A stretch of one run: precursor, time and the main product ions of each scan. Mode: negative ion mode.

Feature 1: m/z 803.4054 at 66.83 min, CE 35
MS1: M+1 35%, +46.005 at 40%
top (above 70% of base peak): [786.5034]
low (below 10%): [758.6264; 592.2823; 757.4808; 760.3391; 609.0124; 713.5215; 718.3552; 489.1245; 591.4212; 726.0475; 621.5054; 641.0513; 700.4288; 379.2017; 777.4374; 772.2159; 398.4321]

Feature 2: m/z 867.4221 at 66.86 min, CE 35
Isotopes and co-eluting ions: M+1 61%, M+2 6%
top (above 70% of base peak): [823.4683]
high (30-70%): [779.2661; 819.2896]
mid (10-30%): [824.2064; 649.4258; 777.3420; 505.1484; 791.6200; 775.2774; 541.0336; 627.0400; 629.0099; 701.4414; 731.4994; 576.1732; 785.1677; 631.2311]
low (below 10%): [761.1984; 351.2669; 611.3478]

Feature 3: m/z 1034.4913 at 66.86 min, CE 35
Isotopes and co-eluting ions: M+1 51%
top (above 70% of base peak): [703.4384; 836.3617; 1016.2627; 1002.3066; 970.4069]
high (30-70%): [307.9207; 810.5327; 980.5640; 918.7390; 672.1886; 717.1923; 727.5486; 987.9507; 787.5458]
mid (10-30%): [858.1877; 704.8190; 827.5664; 972.7856]

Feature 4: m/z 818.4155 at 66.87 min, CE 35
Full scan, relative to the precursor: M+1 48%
top (above 70% of base peak): [677.2073; 249.2658; 445.1779]
mid (10-30%): [752.1446; 694.9852; 485.1295; 800.6329; 741.6187; 729.7502; 681.5372; 606.3113; 774.2849; 772.5923; 488.4824; 749.5987]
low (below 10%): [758.6339; 605.4033; 269.0510; 687.1627; 770.9175; 754.2088; 341.3253; 514.6006; 393.2087; 784.1194; 250.2844; 560.9184; 679.4045]

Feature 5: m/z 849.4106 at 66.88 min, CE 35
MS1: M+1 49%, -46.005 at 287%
top (above 70% of base peak): [812.3013; 764.0372; 579.5198; 832.4512]
high (30-70%): [790.7792; 513.0798; 806.4736; 815.1041; 744.4871]
mid (10-30%): [738.1039; 645.8592; 817.1155; 500.1496; 354.6769; 585.4091; 819.9109; 520.0754; 782.8777; 800.2927; 461.3500; 588.1020]

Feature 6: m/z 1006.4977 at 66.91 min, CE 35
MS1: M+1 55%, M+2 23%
top (above 70% of base peak): [308.0738]
mid (10-30%): [988.4565; 985.9890]
low (below 10%): [930.4039; 944.9188; 987.0242; 776.1047; 289.9716; 755.2070; 306.0188; 794.2760; 877.1964]

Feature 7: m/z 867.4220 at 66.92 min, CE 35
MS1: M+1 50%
top (above 70% of base peak): [823.4049; 747.3986; 849.6367]
high (30-70%): [779.6908; 719.6646; 761.4101; 621.3567; 353.3163; 827.7526; 646.4781; 671.1025; 769.4811; 595.6313; 724.1145]
mid (10-30%): [667.3555; 733.5123; 807.6609; 806.7733; 766.3528; 744.6246; 785.3781; 819.6389; 836.8741; 682.9961; 703.3679; 780.3366; 753.0067; 268.9571]

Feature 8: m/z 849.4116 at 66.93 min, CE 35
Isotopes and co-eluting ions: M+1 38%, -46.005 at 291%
top (above 70% of base peak): [803.8077; 811.0947]
high (30-70%): [806.3911; 804.4646; 715.7440; 832.7751; 520.1102; 809.7729; 731.8375; 831.8252; 558.0798; 446.4662]
mid (10-30%): [814.4760; 757.9968; 364.1407; 815.3809; 744.7176; 444.3621; 542.2395; 787.2047; 328.3245; 730.4390; 774.3705; 760.1092]

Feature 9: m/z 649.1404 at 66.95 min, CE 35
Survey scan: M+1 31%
top (above 70% of base peak): [605.1448]
mid (10-30%): [397.1616; 398.2827]
low (below 10%): [415.1285; 631.3912; 416.2306; 319.0461; 628.7774; 587.0618; 253.1238; 589.1537; 502.9764; 335.1103; 357.8963; 271.2850; 613.1426; 448.4621; 606.2917; 287.1474; 601.9414; 414.2316; 425.2841; 427.0704; 483.2285; 619.1979; 575.3944; 598.6388]

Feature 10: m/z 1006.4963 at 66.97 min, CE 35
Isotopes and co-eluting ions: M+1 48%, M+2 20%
top (above 70% of base peak): [308.0134]
mid (10-30%): [944.5598; 988.4016; 962.0728]
low (below 10%): [985.9326; 907.4535; 657.0149; 750.3949; 542.1440; 879.4642; 586.9220; 563.4690; 794.0104; 876.5894; 605.1621; 875.9624; 989.2213; 289.9547; 309.0790; 386.3409]

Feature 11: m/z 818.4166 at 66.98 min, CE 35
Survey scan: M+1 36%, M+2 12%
top (above 70% of base peak): [771.4144; 676.7433]
high (30-70%): [445.2791; 694.7179; 677.3779; 249.2379; 800.4341; 772.7226; 760.2795; 446.2827]
mid (10-30%): [781.9804; 796.9944; 559.4426; 540.0999; 729.6081; 684.6108; 621.4440; 642.5544; 774.5635; 728.2280; 596.5957; 704.2615; 404.4954; 299.3694; 730.9868; 700.1171; 251.1815]
low (below 10%): [721.7600]

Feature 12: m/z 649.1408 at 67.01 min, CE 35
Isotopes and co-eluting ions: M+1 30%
top (above 70% of base peak): [605.2163]
low (below 10%): [397.2233; 398.1464; 487.3083; 602.6822; 416.1998; 415.1070; 612.9791; 551.5418; 565.1178; 603.4064; 329.7006; 547.2922; 304.9939; 453.1694; 324.3446; 287.2776; 589.2633; 606.4182; 607.2767; 598.2227; 631.1715; 288.3415; 595.3472]

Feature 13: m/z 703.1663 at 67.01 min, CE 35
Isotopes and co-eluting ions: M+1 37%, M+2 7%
top (above 70% of base peak): [660.1672]
mid (10-30%): [659.1804]
low (below 10%): [618.2245; 657.6671; 686.2416; 545.1872; 452.2452; 617.3133]

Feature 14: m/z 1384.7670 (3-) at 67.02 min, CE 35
top (above 70% of base peak): [1325.1415; 1787.7195]
high (30-70%): [1349.6871]

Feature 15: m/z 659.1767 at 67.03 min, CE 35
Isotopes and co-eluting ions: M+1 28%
top (above 70% of base peak): [451.2490]
high (30-70%): [513.1882]
mid (10-30%): [583.2709; 615.3129; 627.2343; 495.2394]
low (below 10%): [614.3562; 391.1639; 575.1485; 555.3237; 637.2698; 613.1361; 582.3024; 611.3132; 411.2719; 605.1403; 640.2675; 590.2877; 503.3500; 319.0920; 601.2277; 331.0250; 565.2700; 599.5779; 353.9685; 597.2950; 225.2770; 226.9240]

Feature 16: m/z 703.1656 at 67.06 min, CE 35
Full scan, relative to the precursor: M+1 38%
top (above 70% of base peak): [660.0830]
mid (10-30%): [659.0764]
low (below 10%): [617.9384; 657.5515; 545.0642]

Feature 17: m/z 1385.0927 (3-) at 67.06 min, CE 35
top (above 70% of base peak): [1355.0331]
high (30-70%): [923.4381]
mid (10-30%): [1337.7533; 1325.2992; 1130.5054; 1107.0470]
low (below 10%): [1249.1141]

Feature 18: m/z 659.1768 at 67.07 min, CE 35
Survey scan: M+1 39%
top (above 70% of base peak): [451.1699]
high (30-70%): [513.0887; 615.2214]
mid (10-30%): [495.2244]
low (below 10%): [626.8879; 582.8323; 641.2648; 627.5417; 391.0472; 623.4484; 571.1542; 596.2838; 613.0585; 227.1046; 477.2977; 545.4954; 331.1737; 564.7238; 546.1328; 435.0020; 639.7471; 572.9152; 215.2307; 491.3403; 575.0186; 606.1546; 508.2160; 272.2070]

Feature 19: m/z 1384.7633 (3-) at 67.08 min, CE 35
top (above 70% of base peak): [1357.3386]
high (30-70%): [587.4393]

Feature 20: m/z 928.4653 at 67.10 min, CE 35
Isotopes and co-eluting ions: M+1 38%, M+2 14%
top (above 70% of base peak): [841.4315; 910.3533; 823.3784]
high (30-70%): [327.3046; 884.3673]
mid (10-30%): [797.2692; 545.2996; 766.4554; 867.3231; 291.2144; 694.3335]
low (below 10%): [546.1772; 563.0955; 589.2780; 309.0566; 780.3197; 310.2087; 676.3527; 824.0085; 480.0939; 883.6418; 527.2220; 588.2036; 292.1806; 714.3837; 325.0926; 353.1207; 471.4781]

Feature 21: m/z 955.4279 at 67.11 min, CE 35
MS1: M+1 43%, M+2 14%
top (above 70% of base peak): [868.3450]
high (30-70%): [895.4955; 834.3917]
mid (10-30%): [808.4203; 894.3923]
low (below 10%): [774.4634; 866.4658; 937.3755; 875.3145; 835.2981; 836.5483; 807.6403; 893.7391; 869.6365; 705.3219; 911.4587; 876.3079]

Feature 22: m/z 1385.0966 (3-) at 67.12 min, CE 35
top (above 70% of base peak): [986.6465; 1366.3297; 1352.1338]
high (30-70%): [1237.5255; 1265.9507; 604.0210]

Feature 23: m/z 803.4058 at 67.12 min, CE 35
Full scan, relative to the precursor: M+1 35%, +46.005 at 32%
top (above 70% of base peak): [787.4891]
low (below 10%): [760.8387; 611.1313; 610.1646; 591.2768; 593.2567; 759.5019; 769.3251; 592.2415; 383.2971; 703.7225; 641.3952; 783.2806; 564.2518; 399.2507; 785.4990; 745.8193; 600.6795; 741.3707; 467.4531; 736.8428; 561.4649; 573.2202; 623.5205; 533.0375; 545.2581; 397.1166; 758.2369]

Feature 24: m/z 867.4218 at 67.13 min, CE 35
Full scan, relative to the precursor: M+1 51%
top (above 70% of base peak): [808.3465; 824.4490]
high (30-70%): [850.4860; 809.1230; 851.5779; 705.9741; 739.4498]
mid (10-30%): [791.2602; 832.3918; 822.3248; 787.4060; 720.5645; 781.4675; 688.4514; 738.4631; 731.7971; 809.8170; 805.5516; 466.8876; 647.6404; 707.6122]

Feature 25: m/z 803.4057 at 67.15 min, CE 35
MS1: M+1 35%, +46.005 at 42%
top (above 70% of base peak): [785.3577]
low (below 10%): [591.2680; 609.3198; 397.3264; 757.5924; 759.2471]

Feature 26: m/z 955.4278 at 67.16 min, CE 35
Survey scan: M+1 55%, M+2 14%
top (above 70% of base peak): [868.3234]
high (30-70%): [834.4699; 895.3593]
mid (10-30%): [808.3024; 894.4849]
low (below 10%): [774.4562; 875.4962; 866.3504; 937.4915; 836.5469; 806.5063; 850.3439; 835.6295; 868.9893]

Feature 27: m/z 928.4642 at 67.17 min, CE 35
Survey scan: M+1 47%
top (above 70% of base peak): [841.3326; 910.3607]
high (30-70%): [823.4397; 327.2436; 884.3448]
mid (10-30%): [563.2877; 545.2363]
low (below 10%): [589.3602; 797.4503; 310.0251; 867.3679; 546.3518; 714.3537; 676.4592; 309.0602; 353.3458; 694.3015; 780.4304; 352.4260; 291.1710; 325.2217; 892.3498; 479.9666; 801.2023; 607.1867; 807.7768; 453.2193; 440.1373]

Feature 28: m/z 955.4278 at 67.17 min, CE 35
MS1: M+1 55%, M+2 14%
top (above 70% of base peak): [869.4610]
high (30-70%): [835.4835; 896.4948]
mid (10-30%): [895.5311; 809.4521; 868.5219]
low (below 10%): [775.5430; 867.3643; 876.5955; 808.5749; 938.3571; 834.3394; 774.9278; 851.7637; 705.7533; 837.4627; 707.3379]

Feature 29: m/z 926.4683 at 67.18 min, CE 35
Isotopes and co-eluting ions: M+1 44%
top (above 70% of base peak): [839.4527]
high (30-70%): [821.4442; 908.3459; 325.2142]
mid (10-30%): [882.3090; 543.0973; 865.5984]
low (below 10%): [795.3895; 561.3859; 674.4498; 307.2577; 587.3143; 308.1951; 807.3594; 712.1946; 778.5165; 692.4731; 890.5333; 648.2720; 543.7573; 544.3998; 667.2568; 569.2620; 656.1630; 290.1788; 478.1321; 794.4399; 299.3091]

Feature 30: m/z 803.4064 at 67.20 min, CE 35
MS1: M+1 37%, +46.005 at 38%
top (above 70% of base peak): [785.4420]
low (below 10%): [591.3045; 609.2157; 397.2436; 759.4498; 415.2322; 405.2582]

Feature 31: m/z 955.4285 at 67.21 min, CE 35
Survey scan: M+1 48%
top (above 70% of base peak): [869.4904]
high (30-70%): [835.3043; 896.4348]
mid (10-30%): [895.3547; 868.5881; 808.9677; 809.6741]
low (below 10%): [775.3836; 867.1839; 876.5045; 938.3738; 837.1866; 851.5069; 807.4250; 816.5755]

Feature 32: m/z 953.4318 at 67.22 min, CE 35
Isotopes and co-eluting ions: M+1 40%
top (above 70% of base peak): [866.3261]
high (30-70%): [834.5170; 893.4214]
mid (10-30%): [892.6013; 806.3168; 774.4114]
low (below 10%): [875.5446; 832.4784; 864.3746; 935.4077; 833.9033; 909.4937; 867.1880; 805.6863; 848.5258; 804.5259; 815.4671; 791.4864]

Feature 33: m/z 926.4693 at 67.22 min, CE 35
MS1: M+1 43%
top (above 70% of base peak): [839.4254; 908.3608; 821.4157]
high (30-70%): [325.2074; 882.4550]
mid (10-30%): [543.1774; 795.3617; 308.1252; 561.1527]
low (below 10%): [865.5420; 307.2510; 525.9525; 451.2810; 712.4996; 674.4185; 764.2970; 290.0941; 847.3724; 692.1974; 587.2956; 333.2397; 405.3614; 544.2686; 807.4877; 799.3644; 351.3473; 633.3815; 764.9330]

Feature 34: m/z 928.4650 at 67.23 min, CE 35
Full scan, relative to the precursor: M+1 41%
top (above 70% of base peak): [842.5187; 911.3543]
high (30-70%): [824.4345]
mid (10-30%): [327.2711; 885.2405; 328.1328; 841.5396; 868.3372; 546.3580; 564.3105; 798.3625; 310.2366]
low (below 10%): [823.2507; 563.2289; 545.4026; 808.5344; 695.3610; 676.2747; 677.3817; 885.8461; 802.3863; 912.4086; 571.3928; 528.5294; 651.2789; 274.7939; 291.2536; 311.3117]

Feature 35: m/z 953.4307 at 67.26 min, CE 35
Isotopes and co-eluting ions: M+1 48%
top (above 70% of base peak): [866.3657]
high (30-70%): [834.5187; 893.4223]
mid (10-30%): [806.3915; 892.4700]
low (below 10%): [774.5221; 875.4444; 832.4265; 864.3561; 804.3968; 865.2457; 848.4743; 935.3806; 815.3721; 936.4767]

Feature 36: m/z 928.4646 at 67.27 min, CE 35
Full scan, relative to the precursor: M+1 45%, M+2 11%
top (above 70% of base peak): [842.3635; 911.4011]
high (30-70%): [824.4796]
mid (10-30%): [327.1419; 885.5014; 328.1773; 546.2640; 823.7311; 798.4429; 310.1432]
low (below 10%): [910.6784; 545.1710; 808.5889; 564.2669; 868.3529; 695.3674; 311.3553; 590.3705; 912.4599; 676.5267; 309.1067; 781.4319; 563.4636; 884.8726; 608.4063; 651.3237; 561.4714; 677.4628]

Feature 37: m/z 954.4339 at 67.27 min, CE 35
top (above 70% of base peak): [867.4668]
high (30-70%): [894.4880; 835.4911; 866.6719; 893.4856]
mid (10-30%): [807.4796; 834.4940; 775.4562; 868.4367; 865.4570]
low (below 10%): [833.3196; 806.4123; 936.3537; 808.3705; 774.4734; 876.4863; 875.7632; 937.5225; 892.8147; 895.3701; 704.4929; 406.4538; 880.2944; 705.4527; 849.1270]

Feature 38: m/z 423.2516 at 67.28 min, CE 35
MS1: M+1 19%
top (above 70% of base peak): [255.2256]
low (below 10%): [167.0116]

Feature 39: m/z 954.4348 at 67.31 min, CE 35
top (above 70% of base peak): [867.4066]
high (30-70%): [894.4149; 835.5109; 866.5828]
mid (10-30%): [893.4583; 807.5389]
low (below 10%): [865.4680; 834.5838; 775.4219; 806.5224; 876.3298; 833.4343; 868.3062; 892.5729; 808.4615; 774.4345; 805.3911; 895.4384; 910.3759; 704.4089; 849.4238; 864.6170; 922.7217; 816.4413; 875.5615; 937.3955; 909.2858]

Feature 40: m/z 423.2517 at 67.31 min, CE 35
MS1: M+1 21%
top (above 70% of base peak): [255.2200]
low (below 10%): [167.1026; 379.3293]

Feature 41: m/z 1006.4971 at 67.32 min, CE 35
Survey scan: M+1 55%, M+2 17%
top (above 70% of base peak): [308.0189]
high (30-70%): [989.3958]
mid (10-30%): [775.0315; 895.2543; 920.3872; 898.6317; 536.7805]
low (below 10%): [961.3513; 309.1910; 568.9250; 931.4082; 757.2853; 752.6278; 884.3801; 679.8381; 571.2460; 775.6666; 691.8069; 688.2764; 733.4838; 624.2289; 882.8633; 521.2448; 531.0007]

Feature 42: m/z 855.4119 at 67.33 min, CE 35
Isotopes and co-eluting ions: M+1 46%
top (above 70% of base peak): [768.2859]
mid (10-30%): [811.2999; 492.2462]
low (below 10%): [256.1671; 724.4453; 837.2245; 794.5232; 474.3601; 605.2784; 623.3598; 769.3323; 750.4689; 281.1116; 456.4481; 387.3541; 693.5391; 819.3403; 818.3150; 838.5101; 766.6092]

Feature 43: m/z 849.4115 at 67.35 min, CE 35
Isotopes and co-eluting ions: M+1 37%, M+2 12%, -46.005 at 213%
top (above 70% of base peak): [762.5402]
high (30-70%): [653.1437; 805.5962; 789.3525; 760.6583]
mid (10-30%): [583.2025; 455.0266; 588.1435; 831.4532; 680.1990; 763.5732; 416.2135; 555.1437; 803.7023; 549.2642; 741.4329; 787.4422; 472.7721; 344.0035; 707.4904]
low (below 10%): [645.2507; 643.5292; 702.4808]

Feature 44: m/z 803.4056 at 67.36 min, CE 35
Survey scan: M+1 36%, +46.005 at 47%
top (above 70% of base peak): [786.3899]
low (below 10%): [592.1996; 785.1025; 591.1838; 610.3158; 757.6468; 737.9796; 758.3459; 397.6893]

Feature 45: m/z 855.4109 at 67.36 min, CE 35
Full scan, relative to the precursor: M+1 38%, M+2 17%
top (above 70% of base peak): [768.3954]
mid (10-30%): [811.3361; 492.2284; 256.1755]
low (below 10%): [724.4619; 837.3381; 794.5649; 474.3799; 750.3127; 623.4332; 518.3232; 536.2703; 693.2347; 249.2907; 461.0444; 605.3248; 808.9982; 734.2626; 579.4688; 343.3261]

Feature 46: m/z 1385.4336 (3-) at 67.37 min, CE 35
top (above 70% of base peak): [1365.8933; 1341.1730]
high (30-70%): [1365.0417]

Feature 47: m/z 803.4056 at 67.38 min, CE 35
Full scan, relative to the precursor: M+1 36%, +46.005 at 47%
top (above 70% of base peak): [787.3320]
mid (10-30%): [786.1786; 759.5422]
low (below 10%): [553.4270; 681.3310; 611.2490; 695.2524; 738.9916; 703.1936; 591.7719; 737.3005; 591.0863; 378.4014; 758.7018; 744.6385; 671.5726; 555.9189; 713.3509; 707.0154; 589.2167; 462.1298; 787.9338; 237.0399; 415.3276; 269.1179; 697.5215; 669.6400; 295.2375]

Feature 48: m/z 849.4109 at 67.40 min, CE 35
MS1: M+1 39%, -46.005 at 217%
top (above 70% of base peak): [787.3078; 803.7940]
high (30-70%): [518.6179; 757.3045; 763.1841; 631.7400; 761.4149]
mid (10-30%): [769.2318; 763.9788; 563.3027; 269.1507; 633.9418; 789.6740; 832.4448; 828.7968; 519.6534; 788.3594; 830.9961; 706.2474; 805.0812; 800.8994; 833.6352]

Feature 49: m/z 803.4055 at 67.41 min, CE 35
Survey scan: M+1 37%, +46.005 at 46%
top (above 70% of base peak): [786.5166]
mid (10-30%): [785.9112]
low (below 10%): [592.3019; 758.7805; 757.5258; 398.2244; 610.3046; 758.1346; 591.2350; 776.9327; 609.3442; 397.1589; 380.0032; 768.1954; 561.3056; 415.1398]

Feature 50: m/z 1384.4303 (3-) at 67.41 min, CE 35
top (above 70% of base peak): [932.9552; 1245.1084]

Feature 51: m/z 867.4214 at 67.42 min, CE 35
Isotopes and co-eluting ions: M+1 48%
top (above 70% of base peak): [808.3066]
high (30-70%): [831.8826]
mid (10-30%): [850.5656; 823.8323; 821.9557; 618.4893; 809.2188]
low (below 10%): [744.5797; 340.2701; 647.3616; 776.6902; 721.7856; 764.7695; 794.6251; 734.0687; 605.2250; 613.5361; 441.2505; 848.2437; 272.2347; 834.4027; 836.3108]

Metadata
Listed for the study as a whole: Petroselinum crispum, blank sample
Instrument: LTQ-FT (Thermo Fisher Scientific)
Run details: treatment: greenhouse grown, 34S labeled; tissue: shoot; cultivar: Paramount; organism: Petroselinum crispum
Dataset: LC-MS analysis of parsley
Repository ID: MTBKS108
